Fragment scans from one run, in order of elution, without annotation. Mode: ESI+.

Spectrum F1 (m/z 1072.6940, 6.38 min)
#Product m/z  Abund
711.429  1
712.424  1
721.443  1
828.515  1
959.607  1
1058.680  5
1059.679  2
1060.688  1
1061.692  1
1072.694  100

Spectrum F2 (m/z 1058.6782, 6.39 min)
#Product m/z  Abund
1058.678  100

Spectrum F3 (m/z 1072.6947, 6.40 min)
#Product m/z  Abund
711.420  2
712.424  1
721.444  1
1058.668  1
1059.684  1
1072.693  100

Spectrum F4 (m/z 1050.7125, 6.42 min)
#Product m/z  Abund
227.160  23
342.194  28
352.240  18
455.283  53
465.329  19
483.340  28
568.371  19
578.415  15
596.427  32
699.467  100
700.470  40
709.513  18
937.627  21
1050.713  97

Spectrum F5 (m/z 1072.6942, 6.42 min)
#Product m/z  Abund
1072.695  100

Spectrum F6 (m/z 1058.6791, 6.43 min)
#Product m/z  Abund
86.065  2
455.283  2
456.279  2
485.345  2
701.476  2
702.478  3
703.479  4
712.508  1
941.639  2
1036.704  2
1054.722  5
1055.729  4
1056.691  2
1058.680  100

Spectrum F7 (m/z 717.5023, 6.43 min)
#Product m/z  Abund
121.002  1
176.976  1
194.985  21
299.248  3
523.465  6
524.476  1
545.456  1
605.379  5
606.387  4
607.389  1
715.469  3
717.504  100

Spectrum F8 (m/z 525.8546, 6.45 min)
#Product m/z  Abund
84.014  22
86.066  92
102.026  28
199.163  75
201.106  44
227.160  100
229.102  38
245.170  24
342.192  63
352.241  53
370.254  48
455.283  55
456.282  21
523.467  34

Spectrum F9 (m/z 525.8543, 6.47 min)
#Product m/z  Abund
84.014  22
86.066  98
102.027  38
199.162  75
201.105  56
227.160  100
229.102  59
296.186  26
342.195  77
352.238  44
370.250  36
455.282  43
483.339  22
523.471  39

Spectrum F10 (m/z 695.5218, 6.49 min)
#Product m/z  Abund
232.083  19
260.078  47
262.095  20
277.106  41
278.090  31
288.076  22
305.101  86
306.087  100
307.088  19
311.284  79
312.291  20
324.096  18
523.471  38
524.478  13

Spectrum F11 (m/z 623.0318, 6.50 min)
#Product m/z  Abund
289.932  8
331.944  12
351.952  10
393.964  23
413.970  13
415.967  15
455.983  19
457.980  7
475.989  22
477.986  38
540.004  100
541.007  9
558.015  31
623.031  97

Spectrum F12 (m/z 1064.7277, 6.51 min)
#Product m/z  Abund
86.066  15
227.160  28
342.194  25
366.258  17
455.282  53
473.293  14
479.344  20
497.354  24
568.372  17
610.440  25
699.467  100
700.468  34
951.644  20
1064.728  92

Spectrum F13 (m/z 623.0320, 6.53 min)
#Product m/z  Abund
289.932  7
331.945  13
351.951  9
393.964  23
413.971  15
415.966  14
455.983  20
457.979  5
475.989  24
477.986  39
540.004  100
541.007  9
558.015  34
623.031  99

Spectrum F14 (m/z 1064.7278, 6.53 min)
#Product m/z  Abund
227.160  22
342.193  27
366.257  23
384.266  17
455.281  59
479.345  18
497.353  29
568.370  19
610.441  24
699.468  100
700.469  43
723.523  17
951.639  21
1064.727  96

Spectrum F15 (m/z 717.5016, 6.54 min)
#Product m/z  Abund
194.985  30
475.234  1
521.451  2
523.472  4
524.470  2
588.351  2
589.354  2
605.375  6
606.380  2
715.439  2
717.505  100

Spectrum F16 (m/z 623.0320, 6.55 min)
#Product m/z  Abund
289.931  8
331.944  13
351.950  10
393.964  25
413.970  17
415.966  15
455.983  21
457.980  7
475.990  25
477.986  40
540.004  100
541.006  10
558.015  34
623.031  95

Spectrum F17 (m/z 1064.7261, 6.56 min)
#Product m/z  Abund
227.159  17
342.194  34
366.256  26
384.266  20
455.281  74
473.292  17
479.341  19
497.354  25
568.369  24
586.380  21
610.441  30
699.467  96
700.467  38
1064.728  100

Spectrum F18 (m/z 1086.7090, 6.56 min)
#Product m/z  Abund
1072.699  4
1073.690  3
1074.685  1
1086.710  100

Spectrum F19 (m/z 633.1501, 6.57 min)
#Product m/z  Abund
223.049  4
225.026  3
225.046  3
285.000  2
299.049  3
300.050  2
301.050  2
355.060  4
356.062  4
357.060  6
358.058  2
373.090  2
431.075  2
633.150  100

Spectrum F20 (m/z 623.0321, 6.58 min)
#Product m/z  Abund
289.931  6
331.944  12
351.952  9
393.965  21
413.970  12
415.966  13
455.983  20
457.979  6
475.990  20
477.986  36
540.004  94
541.005  9
558.015  33
623.032  100

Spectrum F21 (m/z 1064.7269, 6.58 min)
#Product m/z  Abund
227.160  20
342.194  23
366.257  18
384.269  14
455.282  50
479.347  16
497.356  24
568.368  15
610.441  34
699.465  100
700.469  34
723.527  16
951.644  15
1064.727  83

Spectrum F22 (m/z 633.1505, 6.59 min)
#Product m/z  Abund
73.015  3
223.049  4
224.050  2
225.040  2
285.002  2
286.995  3
299.051  4
300.051  2
301.049  4
355.061  6
356.062  3
357.060  11
358.056  3
633.150  100

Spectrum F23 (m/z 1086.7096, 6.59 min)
#Product m/z  Abund
1086.535  1
1086.710  100

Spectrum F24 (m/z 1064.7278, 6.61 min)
#Product m/z  Abund
227.160  26
342.194  34
366.256  20
384.267  17
455.282  57
479.345  17
497.356  28
568.368  21
610.442  32
699.467  100
700.469  37
723.529  14
951.643  17
1064.728  96

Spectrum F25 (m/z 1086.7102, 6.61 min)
#Product m/z  Abund
1086.710  100

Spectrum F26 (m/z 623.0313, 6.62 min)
#Product m/z  Abund
289.931  6
331.944  10
351.952  8
393.965  23
413.972  14
415.967  13
455.983  18
457.981  7
475.990  20
477.986  38
540.004  100
541.006  9
558.015  33
623.031  98

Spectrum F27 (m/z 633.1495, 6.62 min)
#Product m/z  Abund
223.047  11
236.110  7
239.081  5
284.996  9
286.996  5
299.053  6
301.048  9
355.063  6
356.066  5
357.062  8
361.016  6
510.461  5
631.477  6
633.149  100

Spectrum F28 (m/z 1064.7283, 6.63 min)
#Product m/z  Abund
227.160  29
342.194  37
366.257  22
384.269  18
455.282  64
456.285  16
479.345  17
497.356  29
568.370  20
610.443  33
699.467  95
700.469  37
951.641  19
1064.728  100

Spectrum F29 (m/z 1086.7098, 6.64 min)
#Product m/z  Abund
1086.710  100

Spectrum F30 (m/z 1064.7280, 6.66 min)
#Product m/z  Abund
227.160  28
342.194  38
366.257  20
384.268  18
455.283  65
479.345  17
497.356  29
568.370  20
610.443  31
685.451  24
699.467  88
700.469  34
951.643  18
1064.728  100

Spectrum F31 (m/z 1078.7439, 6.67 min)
#Product m/z  Abund
227.160  23
342.193  33
380.272  24
455.282  56
493.361  20
511.371  23
568.368  16
624.460  25
699.466  100
700.470  43
852.573  15
965.655  17
1060.734  14
1078.743  84

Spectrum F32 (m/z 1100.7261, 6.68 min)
#Product m/z  Abund
1086.703  13
1087.714  8
1088.722  4
1098.764  1
1100.727  100

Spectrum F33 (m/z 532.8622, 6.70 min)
#Product m/z  Abund
86.066  54
199.163  26
201.106  24
227.157  55
229.101  29
237.205  17
245.171  20
340.259  15
342.195  39
366.261  19
455.284  42
495.290  15
530.336  32
532.861  100

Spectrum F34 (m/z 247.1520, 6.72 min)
#Product m/z  Abund
83.031  4
88.044  2
103.026  2
107.032  12
120.054  4
124.062  100
125.065  9
148.063  26
149.066  5
165.091  11

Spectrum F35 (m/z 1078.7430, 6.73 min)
#Product m/z  Abund
227.160  23
342.194  26
380.273  18
398.284  16
455.283  55
493.360  16
511.371  26
568.371  17
624.459  26
699.466  100
700.470  39
737.541  16
965.658  21
1078.744  88

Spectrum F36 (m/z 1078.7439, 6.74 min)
#Product m/z  Abund
227.160  23
342.194  33
380.272  15
398.284  18
455.282  53
456.285  13
493.360  15
511.372  27
568.370  18
624.459  27
699.466  100
700.470  36
965.657  18
1078.743  86

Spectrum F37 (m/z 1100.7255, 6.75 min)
#Product m/z  Abund
1100.725  100

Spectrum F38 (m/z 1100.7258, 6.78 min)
#Product m/z  Abund
1100.726  100

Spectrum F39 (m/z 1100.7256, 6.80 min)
#Product m/z  Abund
1100.726  100

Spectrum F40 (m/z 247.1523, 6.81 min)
#Product m/z  Abund
83.030  5
107.033  14
120.057  6
124.061  100
125.061  3
148.063  20
154.053  5
165.091  10
186.066  3

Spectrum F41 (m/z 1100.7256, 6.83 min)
#Product m/z  Abund
1100.726  100

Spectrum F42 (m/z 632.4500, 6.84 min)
#Product m/z  Abund
123.018  1
410.207  1
504.300  1
508.394  2
509.452  1
517.317  1
520.324  9
521.322  4
522.336  6
534.336  2
535.341  1
630.436  1
632.449  100

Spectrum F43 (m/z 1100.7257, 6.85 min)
#Product m/z  Abund
1100.590  1
1100.726  100

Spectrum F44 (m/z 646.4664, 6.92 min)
#Product m/z  Abund
120.939  1
194.984  1
422.208  1
517.312  1
523.467  3
534.335  9
535.342  2
536.369  1
545.459  1
546.459  1
643.481  1
643.543  1
644.401  1
646.466  100

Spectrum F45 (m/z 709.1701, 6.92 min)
#Product m/z  Abund
194.986  3
537.486  3
707.170  100
709.168  39

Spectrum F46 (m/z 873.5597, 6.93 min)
#Product m/z  Abund
194.985  4
299.248  1
300.252  1
347.083  1
509.457  1
510.466  1
631.329  6
632.337  1
633.333  1
645.348  4
646.350  2
703.456  1
725.440  1
873.558  100

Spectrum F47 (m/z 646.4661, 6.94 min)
#Product m/z  Abund
194.985  1
404.200  1
422.217  1
517.311  1
523.465  1
524.475  1
534.338  7
535.340  3
536.350  1
545.458  1
546.459  1
644.439  1
646.466  100

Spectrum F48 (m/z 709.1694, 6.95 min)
#Product m/z  Abund
194.983  6
537.487  6
646.468  2
707.171  100
709.168  38

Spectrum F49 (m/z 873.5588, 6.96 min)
#Product m/z  Abund
194.984  3
285.230  1
299.248  1
300.250  1
365.095  1
509.455  1
631.332  7
632.334  2
645.344  5
646.352  2
647.351  1
703.451  1
704.458  1
873.558  100

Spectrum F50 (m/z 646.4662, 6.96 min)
#Product m/z  Abund
120.939  1
194.986  1
422.211  1
517.310  1
523.468  1
524.469  1
534.339  8
535.339  2
536.349  2
545.458  1
646.465  100

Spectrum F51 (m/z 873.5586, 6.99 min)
#Product m/z  Abund
194.984  2
299.245  1
300.249  1
365.097  1
509.451  1
510.459  1
631.332  5
632.336  2
645.348  5
646.349  2
647.354  1
703.451  1
873.559  100

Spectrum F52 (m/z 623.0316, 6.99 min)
#Product m/z  Abund
206.064  6
252.072  17
331.944  9
351.953  7
393.964  20
413.971  12
415.966  13
455.983  17
475.989  20
477.985  35
540.004  90
541.007  8
558.016  31
623.031  100

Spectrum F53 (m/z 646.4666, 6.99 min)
#Product m/z  Abund
404.195  1
422.217  1
517.313  1
523.468  1
534.336  6
535.346  2
536.347  1
643.521  1
646.466  100

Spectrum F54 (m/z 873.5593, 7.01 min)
#Product m/z  Abund
194.984  2
285.232  1
286.235  1
399.280  1
509.453  1
631.330  6
632.337  2
645.346  6
646.351  2
703.454  1
789.463  2
790.471  1
803.480  1
873.558  100

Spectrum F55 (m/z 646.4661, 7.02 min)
#Product m/z  Abund
194.984  2
404.197  1
422.204  1
423.206  1
453.391  1
517.312  1
523.472  1
524.475  1
534.340  9
535.347  2
536.349  1
545.451  2
643.452  1
646.466  100

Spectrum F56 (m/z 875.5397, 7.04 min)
#Product m/z  Abund
631.330  2
645.345  2
646.349  1
789.469  2
790.467  1
803.480  2
873.560  34
875.540  100

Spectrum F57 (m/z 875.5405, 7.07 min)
#Product m/z  Abund
645.344  1
789.466  2
790.468  1
803.484  2
804.482  1
873.559  10
875.540  100

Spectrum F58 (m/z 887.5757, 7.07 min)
#Product m/z  Abund
299.248  1
300.250  1
524.474  1
645.347  9
646.351  2
647.350  1
725.440  1
887.576  100

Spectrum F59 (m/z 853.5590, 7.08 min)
#Product m/z  Abund
168.118  17
186.130  42
196.115  20
214.126  51
314.186  41
381.267  26
399.279  100
400.283  27
427.273  55
527.326  23
541.344  16
612.421  53
613.424  18
825.560  22

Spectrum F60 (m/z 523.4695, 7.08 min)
#Product m/z  Abund
81.037  9
95.056  52
97.073  8
109.073  28
111.088  7
123.090  11
125.107  6
137.109  7
151.126  12
207.195  7
285.231  17
299.245  26
509.455  7
523.470  100

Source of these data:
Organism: Bacillus sp.
Mass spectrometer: impact HD
Study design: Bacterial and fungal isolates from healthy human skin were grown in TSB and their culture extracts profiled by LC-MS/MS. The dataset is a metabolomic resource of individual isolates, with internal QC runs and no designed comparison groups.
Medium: TSB
Setting: human skin isolate
Material: culture extract of skin isolate
Extract: SPE HLB, 100% MeOH elution
Dataset: Human Skin Microbiome Isolates
Tags: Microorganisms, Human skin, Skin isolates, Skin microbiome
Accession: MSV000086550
